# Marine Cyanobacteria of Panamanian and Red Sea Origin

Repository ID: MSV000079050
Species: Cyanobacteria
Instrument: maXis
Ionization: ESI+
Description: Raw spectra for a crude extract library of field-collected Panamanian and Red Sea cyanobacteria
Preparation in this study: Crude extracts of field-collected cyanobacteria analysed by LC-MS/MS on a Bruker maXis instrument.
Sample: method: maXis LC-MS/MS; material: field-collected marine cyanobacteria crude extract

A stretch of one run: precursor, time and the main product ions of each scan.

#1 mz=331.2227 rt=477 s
203.142 5
240.266 5
289.158 5
329.205 6
331.225 100

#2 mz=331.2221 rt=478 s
143.086 6
151.099 6
184.107 7
204.118 11
232.829 6
240.270 9
241.273 10
293.172 4
331.224 100

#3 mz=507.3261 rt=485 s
77.020 8
108.080 11
109.085 8
134.094 9
145.100 6
164.148 7
239.163 6
259.114 5
259.219 7
279.124 7
281.116 7
299.131 8
301.174 10
366.112 10
372.290 5
381.177 8
405.232 5
488.293 8
489.284 11
490.283 7
505.339 10
507.330 100

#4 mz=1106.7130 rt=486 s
168.107 4
561.843 2
635.434 3
639.395 2
655.185 1
1084.740 2
1085.752 4
1086.729 2
1087.761 1
1101.234 2
1103.734 2
1106.716 100

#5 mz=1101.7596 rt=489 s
156.103 21
225.155 21
227.174 17
351.160 26
409.281 38
410.268 18
450.294 17
485.041 29
561.860 23
562.367 22
563.364 31
578.391 24
579.450 20
641.392 29
676.468 33
677.464 38
789.549 23
790.539 20
829.292 20
1084.732 100
1085.736 53
1086.747 35
1087.721 18

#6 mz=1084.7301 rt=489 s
128.107 21
156.101 77
168.100 28
199.140 11
211.142 14
225.160 25
227.173 17
228.176 10
281.189 43
283.200 46
284.203 12
296.199 28
312.229 20
397.294 10
409.281 60
410.287 12
451.334 21
452.342 11
563.380 61
564.383 13
578.386 12
676.459 44
677.463 24
789.547 14
972.659 11
1080.694 18
1081.705 38
1084.742 100

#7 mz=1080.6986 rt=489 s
156.101 94
168.105 25
225.156 17
227.170 31
281.188 61
283.199 46
296.199 40
312.228 64
313.232 26
338.243 47
365.244 19
396.280 21
409.280 55
412.280 41
450.292 24
451.323 31
522.371 46
561.865 17
563.378 52
564.375 32
578.398 28
635.436 17
676.471 73
789.536 38
790.552 36
858.572 32
972.662 30
1080.703 100

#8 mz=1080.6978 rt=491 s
128.109 16
156.102 41
157.104 14
197.164 19
211.145 12
225.158 17
227.178 33
281.184 45
283.202 50
296.193 26
312.229 25
338.238 19
396.292 15
409.280 47
410.276 15
412.271 14
450.293 21
451.334 21
563.378 28
564.392 22
578.381 19
635.455 13
676.460 58
677.474 14
789.562 15
790.550 18
971.658 20
1080.704 100

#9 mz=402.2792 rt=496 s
105.069 10
107.084 11
109.103 6
110.072 7
118.072 7
119.085 14
121.073 7
122.098 11
131.085 9
132.833 7
139.057 5
140.060 7
145.104 7
147.115 7
157.032 8
159.118 6
166.071 8
171.133 7
178.071 12
200.144 5
225.150 8
243.165 9
250.146 11
370.222 5
399.306 9
400.272 6
400.311 9
402.282 100

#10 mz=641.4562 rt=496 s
156.079 7
180.101 8
236.072 8
279.097 8
333.212 11
366.306 8
376.268 7
479.412 8
555.160 6
595.419 5
638.378 7
639.275 8
639.431 12
641.459 100

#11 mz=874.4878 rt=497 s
180.114 4
189.088 4
237.014 4
255.077 4
307.194 3
320.887 4
332.196 3
359.193 4
375.241 4
448.238 5
462.268 4
487.308 3
633.323 3
646.345 6
736.388 3
752.377 4
754.380 3
755.437 15
756.443 5
757.506 4
773.436 3
778.438 4
812.506 5
813.502 3
856.476 3
871.579 3
872.456 4
874.497 100

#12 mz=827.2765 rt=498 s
130.948 11
143.088 18
153.052 15
192.125 11
213.036 13
337.163 12
337.189 12
353.225 11
371.173 20
399.178 16
401.182 13
423.095 27
424.101 18
506.310 13
511.269 12
515.242 44
685.355 52
686.357 17
687.256 11
691.318 14
703.366 37
704.356 19
747.352 33
765.279 36
767.269 27
823.890 11
824.833 11
827.278 100
